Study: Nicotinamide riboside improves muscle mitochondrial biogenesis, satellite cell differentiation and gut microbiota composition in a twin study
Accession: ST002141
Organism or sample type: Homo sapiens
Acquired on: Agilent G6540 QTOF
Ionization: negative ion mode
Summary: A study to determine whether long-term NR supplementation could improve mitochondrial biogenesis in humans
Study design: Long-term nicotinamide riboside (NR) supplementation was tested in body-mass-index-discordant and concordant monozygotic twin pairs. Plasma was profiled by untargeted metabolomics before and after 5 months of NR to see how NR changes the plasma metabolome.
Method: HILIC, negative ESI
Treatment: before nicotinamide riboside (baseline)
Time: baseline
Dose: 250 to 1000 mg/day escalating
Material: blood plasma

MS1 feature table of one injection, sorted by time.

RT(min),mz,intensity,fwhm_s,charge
2.26,246.999,8.7e2,9,-
2.26,342.993,8.3e2,14,-
2.27,318.989,1.3e3,7,-
2.27,606.991,1.0e3,6,-
2.27,579.000,9.8e2,17,-
2.27,687.002,8.7e2,17,-
2.27,200.998,8.6e2,2,-
2.27,611.000,8.4e2,5,-
2.28,653.000,1.0e3,35,-
2.28,586.998,8.9e2,18,-
2.28,564.994,8.7e2,8,-
2.28,558.995,8.3e2,23,-
2.28,501.002,8.0e2,6,-
2.29,572.994,1.0e3,7,-
2.29,248.961,9.2e2,22,-
2.29,547.003,9.1e2,5,-
2.29,678.996,8.8e2,7,-
2.29,831.004,8.6e2,42,-
2.29,556.994,7.9e2,12,-
2.30,548.999,9.2e2,37,-
2.30,416.998,9.1e2,10,-
2.30,373.001,8.4e2,6,-
2.30,612.999,8.4e2,31,-
2.30,453.001,8.2e2,7,-
2.30,362.993,7.9e2,15,-
2.31,368.985,1.1e3,6,-
2.31,450.991,9.7e2,19,-
2.31,577.002,9.2e2,16,-
2.31,230.988,9.1e2,15,-
2.31,676.999,8.4e2,29,-
2.31,753.005,8.2e2,13,-
2.31,384.995,8.1e2,12,-
2.31,680.992,7.9e2,6,-
2.32,616.999,1.1e3,50,-
2.32,508.993,1.1e3,50,-
2.32,424.993,9.7e2,19,-
2.32,535.000,9.6e2,20,-
2.32,482.995,9.5e2,9,-
2.32,644.994,8.7e2,9,-
2.32,464.996,8.6e2,16,-
2.32,526.994,8.5e2,30,-
2.32,485.001,8.1e2,6,-
2.33,422.995,9.8e2,13,-
2.33,448.999,9.3e2,9,-
2.33,582.998,9.0e2,16,-
2.33,544.996,8.6e2,15,-
2.33,695.003,8.5e2,49,-
2.33,728.999,8.4e2,18,1
2.33,651.000,8.1e2,12,-
2.33,762.992,8.0e2,6,-
2.34,376.991,1.3e3,20,-
2.34,506.996,1.1e3,45,-
2.34,426.994,8.6e2,3,-
2.34,707.003,8.1e2,4,-
2.35,314.993,9.8e2,16,-
2.35,622.997,9.7e2,21,-
2.35,476.986,8.6e2,8,-
2.35,592.998,8.0e2,14,-
2.36,342.986,1.0e3,13,-
2.36,1033.992,9.8e2,78,-
2.36,460.999,9.2e2,9,-
2.36,410.996,9.1e2,12,-
2.36,370.994,8.9e2,12,-
2.36,565.001,8.7e2,21,-
2.36,721.002,8.2e2,41,-
2.37,324.992,1.2e3,13,-
2.37,406.994,1.1e3,8,-
2.37,372.992,1.0e3,4,-
2.37,496.995,9.6e2,12,-
2.38,340.999,1.2e3,6,-
2.38,183.015,1.2e3,3,-
2.38,468.990,1.1e3,6,-
2.38,717.008,8.7e2,19,-
2.38,718.995,8.3e2,20,-
2.38,851.002,8.2e2,15,-
2.38,628.998,8.2e2,19,-
2.39,346.995,1.0e3,17,-
2.39,502.997,9.9e2,24,-
2.39,640.998,8.0e2,4,-
2.40,382.996,1.1e3,57,-
2.40,538.994,9.7e2,25,-
2.40,805.006,9.3e2,12,-
2.40,673.003,8.6e2,10,-
2.41,394.990,1.1e3,8,-
2.41,400.991,1.1e3,18,-
2.41,470.997,9.9e2,57,-
2.41,534.991,8.6e2,9,-
2.42,472.999,1.2e3,34,-
2.42,436.998,9.7e2,15,-
2.42,648.997,9.3e2,6,-
2.42,312.992,8.5e2,12,-
2.42,692.992,8.1e2,15,-
2.43,627.006,9.4e2,4,-
2.43,373.003,8.2e2,4,-
2.43,467.003,8.0e2,6,-
2.44,438.999,1.0e3,43,-
2.44,402.995,9.5e2,9,-
2.44,731.004,9.1e2,28,-
2.44,460.991,8.3e2,9,-
2.45,666.999,9.4e2,28,-
2.45,819.012,8.1e2,12,-
2.46,562.998,1.1e3,34,-
2.46,226.994,1.1e3,23,-
2.46,386.989,9.8e2,36,-
2.46,552.994,9.7e2,21,-
2.46,388.993,9.4e2,7,-
2.46,611.000,9.2e2,9,-
2.46,590.989,9.2e2,3,-
2.46,486.993,9.1e2,4,-
2.46,405.000,8.5e2,8,-
2.46,366.993,8.3e2,9,-
2.46,542.991,8.3e2,15,-
2.46,587.002,8.2e2,5,-
2.46,658.359,8.0e2,4,-
2.46,709.000,7.9e2,6,-
2.46,286.991,7.9e2,19,-
2.47,372.997,1.1e3,11,-
2.47,338.994,1.1e3,9,-
2.47,602.997,1.0e3,26,1
2.47,354.993,1.0e3,9,-
2.47,682.998,8.9e2,21,-
2.47,681.003,8.4e2,16,-
2.47,656.999,8.0e2,13,-
2.48,500.995,1.2e3,21,-
2.48,416.996,1.1e3,19,-
2.48,586.991,9.8e2,7,-
2.48,512.997,9.6e2,26,-
2.48,324.995,9.2e2,6,-
2.48,781.000,8.8e2,18,-
2.48,304.989,8.6e2,7,-
2.48,320.997,8.3e2,16,-
2.48,761.010,8.2e2,12,-
2.49,408.996,1.1e3,10,-
2.49,484.995,1.1e3,16,-
2.49,468.995,1.0e3,31,-
2.49,454.995,1.0e3,20,-
2.49,341.003,9.7e2,7,-
2.49,346.997,8.9e2,2,-
2.49,641.002,8.5e2,17,-
2.49,779.004,8.5e2,32,-
2.49,556.998,8.4e2,9,-
2.49,492.989,8.4e2,12,-
2.49,322.990,8.2e2,8,-
2.50,550.999,1.1e3,9,-
2.50,432.995,1.1e3,46,-
2.50,634.999,1.1e3,23,-
2.50,318.988,1.1e3,11,-
2.50,201.035,1.1e3,4,-
2.50,384.998,1.0e3,3,-
2.50,560.996,1.0e3,37,-
2.50,352.996,9.9e2,14,-
2.50,537.001,9.9e2,23,-
2.50,606.997,9.7e2,8,-
2.50,644.995,9.7e2,10,-
2.50,697.008,9.2e2,7,-
2.50,684.997,9.1e2,28,-
2.50,600.997,8.6e2,7,-
2.50,280.983,8.3e2,21,-
2.50,558.990,8.2e2,11,-
2.50,743.004,8.2e2,25,-
2.50,629.005,8.0e2,12,-
2.50,716.997,7.9e2,13,-
2.51,244.990,1.2e3,8,-
2.51,520.997,1.2e3,34,-
2.51,406.995,1.1e3,11,-
2.51,598.999,1.1e3,57,-
2.51,464.998,1.1e3,22,-
2.51,446.993,1.0e3,7,-
2.51,482.996,1.0e3,22,-
2.51,715.006,1.0e3,21,-
2.51,593.001,9.5e2,9,-
2.51,647.001,9.3e2,24,-
2.51,679.004,9.0e2,26,-
2.51,392.985,8.8e2,9,-
2.51,399.003,8.6e2,9,-
2.51,609.007,8.5e2,9,-
2.51,602.991,8.4e2,4,-
2.51,799.001,8.0e2,34,-
2.52,440.995,1.1e3,26,-
2.52,522.994,1.1e3,8,-
2.52,626.995,1.1e3,8,-
2.52,302.989,1.0e3,14,-
2.52,420.996,1.0e3,24,-
2.52,697.000,9.9e2,59,-
2.52,510.997,9.1e2,10,-
2.52,296.997,9.1e2,34,-
2.52,412.996,9.0e2,29,-
2.52,749.006,9.0e2,9,-
2.52,669.003,8.8e2,12,-
2.52,492.996,8.6e2,31,1
2.52,869.009,8.3e2,34,-
2.52,813.001,7.9e2,27,-
2.53,444.994,1.2e3,10,-
2.53,322.995,1.1e3,21,-
2.53,540.996,1.1e3,51,-
2.53,428.996,1.0e3,46,-
2.53,306.997,1.0e3,9,-
2.53,366.998,9.9e2,10,-
2.53,649.006,9.3e2,6,-
2.53,614.996,9.2e2,23,-
2.53,620.996,9.1e2,35,-
2.53,410.990,9.0e2,3,-
2.53,673.001,8.8e2,39,-
2.53,823.002,8.5e2,13,-
2.53,801.005,8.4e2,15,-
2.53,362.990,8.4e2,13,-
2.55,579.003,1.2e3,10,-
2.55,450.996,1.1e3,13,-
2.55,466.998,1.0e3,22,-
2.55,588.997,8.6e2,17,-
2.55,725.001,8.4e2,12,-
2.56,344.986,1.1e3,11,-
2.56,663.002,1.1e3,27,-
2.56,418.994,1.0e3,24,-
2.56,292.986,8.1e2,7,-
2.57,583.000,8.3e2,4,-
2.58,523.000,1.2e3,8,-
2.58,460.990,8.6e2,7,-
2.58,655.001,8.2e2,5,-
2.59,581.002,1.1e3,13,-
2.59,396.990,1.1e3,9,-
2.59,729.003,1.0e3,35,-
2.59,470.992,8.7e2,5,-
2.59,767.002,8.5e2,20,-
2.59,781.006,8.5e2,12,-
2.59,284.997,8.1e2,12,-
2.59,492.992,8.0e2,3,-
2.60,456.994,1.1e3,46,-
2.60,368.987,9.5e2,6,-
2.60,741.004,8.8e2,17,-
2.60,460.996,8.6e2,24,-
2.61,434.996,1.1e3,23,-
2.61,430.997,1.1e3,18,-
2.61,499.000,1.1e3,31,-
2.61,619.003,1.0e3,12,-
2.61,582.993,9.6e2,10,-
2.61,452.995,9.5e2,12,-
2.61,180.990,9.2e2,17,-
2.61,683.004,9.1e2,40,-
2.61,318.990,9.1e2,12,-
2.61,410.995,8.5e2,6,-
2.61,590.994,8.2e2,7,-
2.61,698.998,8.0e2,35,-
2.62,747.003,9.8e2,35,-
2.62,941.013,9.0e2,11,-
2.62,384.992,8.5e2,6,-
2.63,518.996,1.0e3,40,-
2.63,274.996,9.2e2,6,-
2.63,841.008,9.1e2,8,-
2.63,650.997,8.8e2,19,-
2.64,342.029,1.2e3,16,-
2.64,711.004,9.3e2,14,-
2.64,250.994,8.8e2,9,-
2.64,712.998,8.3e2,14,-
2.65,602.995,1.1e3,13,-
2.65,566.998,9.8e2,26,-
2.65,564.995,9.4e2,10,-
2.65,593.003,8.6e2,7,-
2.65,488.990,8.3e2,6,-
2.65,284.991,8.2e2,10,-
2.66,406.988,9.7e2,5,-
2.66,566.992,9.5e2,6,-
2.66,338.997,8.8e2,4,-
2.66,348.994,8.5e2,25,-
2.66,723.001,8.5e2,32,-
2.66,587.001,8.3e2,13,-
2.66,312.991,8.2e2,6,-
2.67,408.990,9.5e2,5,-
2.68,706.998,8.6e2,34,-
2.68,754.992,8.5e2,7,-
2.69,449.000,1.3e3,12,-
2.69,606.996,1.1e3,10,-
2.69,378.996,9.9e2,29,-
2.69,388.997,8.8e2,4,-
2.69,652.995,8.3e2,10,-
2.69,414.999,8.1e2,9,-
2.70,514.996,1.2e3,10,-
2.70,709.005,8.9e2,13,-
2.70,480.998,8.9e2,42,-
2.70,568.997,8.6e2,19,-
2.70,828.996,8.5e2,17,-
2.70,691.003,8.4e2,4,-
2.70,671.002,8.1e2,20,-
2.71,504.999,9.9e2,28,-
2.71,478.997,9.2e2,25,-
2.72,631.000,1.0e3,30,-
2.72,615.002,9.3e2,18,-
2.72,574.994,8.3e2,15,-
2.72,792.999,7.9e2,9,-
2.73,356.998,1.2e3,12,-
2.73,450.992,1.0e3,26,-
2.73,570.995,8.9e2,23,-
2.73,558.997,8.8e2,8,-
2.73,346.991,8.6e2,17,-
2.73,486.999,8.3e2,5,-
2.73,703.003,8.3e2,18,-
2.73,354.994,8.0e2,10,-
2.74,534.998,1.1e3,33,-
2.74,406.997,1.1e3,13,-
2.74,400.992,1.0e3,18,-
2.74,402.995,9.3e2,16,-
2.74,502.992,9.3e2,4,-
2.74,623.007,8.4e2,6,-
2.74,805.007,8.1e2,19,-
2.74,342.988,8.0e2,15,-
2.74,803.004,7.9e2,46,-
2.75,496.991,1.1e3,7,-
2.75,340.997,1.0e3,6,-
2.75,588.994,1.0e3,7,-
2.75,500.997,8.7e2,4,-
2.75,524.999,8.6e2,10,-
2.76,797.013,9.7e2,4,-
2.76,424.990,8.7e2,15,-
2.76,316.988,8.6e2,4,-
2.76,360.995,8.4e2,15,-
2.77,186.104,1.3e3,16,-
2.77,470.997,9.3e2,13,-
2.77,636.997,8.7e2,13,-
2.77,556.995,8.5e2,9,-
2.78,384.993,1.2e3,23,-
2.78,607.004,9.7e2,10,-
2.78,583.002,9.2e2,8,-
2.78,366.997,8.6e2,11,-
2.78,618.995,8.3e2,4,-
2.78,655.003,8.2e2,4,-
2.78,262.991,7.9e2,6,-
2.78,592.993,7.9e2,2,-
2.79,429.001,9.5e2,4,-
2.79,597.001,9.1e2,14,-
2.79,560.987,9.0e2,10,-
2.79,342.993,8.5e2,5,-
2.79,741.005,8.4e2,17,-
2.79,601.003,8.0e2,18,-
2.80,526.993,9.8e2,7,-
2.80,548.999,9.7e2,7,-
2.80,336.994,9.2e2,5,-
2.80,575.000,7.9e2,14,-
2.81,500.989,1.0e3,4,-
2.81,532.999,9.4e2,10,-
2.81,641.000,8.7e2,15,-
2.81,757.013,8.1e2,9,-
2.82,244.990,1.1e3,11,-
2.82,578.999,1.0e3,37,-
2.83,542.996,9.1e2,24,-
2.83,745.000,8.7e2,22,-
2.83,672.992,8.7e2,15,-
2.84,408.989,1.1e3,12,-
2.84,452.995,1.1e3,13,-
2.84,602.990,9.7e2,7,-
2.84,703.005,8.4e2,3,-
2.84,587.001,8.4e2,5,-
2.84,113.989,8.1e2,12,-
2.85,470.991,9.6e2,20,-
2.85,687.000,9.3e2,42,-
2.85,711.001,9.2e2,27,-
2.85,566.996,8.4e2,23,-
2.85,837.008,8.4e2,35,-
2.85,474.993,8.3e2,19,-
2.85,256.986,8.1e2,15,-
2.86,488.994,1.2e3,25,-
2.86,624.999,1.0e3,24,-
2.86,426.988,1.0e3,21,-
2.86,562.991,8.7e2,18,-
2.86,465.002,8.1e2,6,-
2.86,442.994,7.9e2,16,-
2.87,338.994,1.2e3,33,-
2.87,540.995,9.6e2,34,-
2.87,492.999,8.9e2,7,-
2.88,314.990,1.3e3,26,-
2.88,356.994,1.2e3,7,-
2.88,538.994,1.1e3,20,-
2.88,336.993,1.1e3,3,-
2.88,552.996,9.8e2,20,-
2.88,787.000,9.5e2,28,-
2.88,368.995,9.4e2,6,-
2.89,462.995,9.4e2,20,-
2.89,520.998,9.4e2,35,-
2.89,416.996,8.9e2,27,-
2.89,723.003,7.9e2,12,-
2.90,386.997,9.6e2,4,-
2.90,428.995,9.2e2,10,-
2.90,743.004,8.6e2,10,-
2.90,404.997,8.4e2,10,-
2.90,400.999,8.3e2,4,-
2.91,306.998,1.2e3,24,-
2.91,466.994,1.0e3,18,-
2.91,476.994,9.4e2,21,-
2.91,675.006,8.4e2,9,-
2.92,439.000,9.7e2,19,-
2.93,420.998,1.1e3,29,-
2.93,588.993,1.0e3,10,-
2.93,502.999,9.7e2,11,-
2.93,444.990,9.0e2,4,-
2.93,616.998,8.9e2,13,-
2.93,248.961,8.8e2,15,-
2.93,546.997,8.7e2,15,-
2.93,704.999,8.1e2,25,-
2.94,300.994,1.1e3,18,-
2.94,500.997,9.6e2,17,-
2.94,436.992,9.4e2,14,-
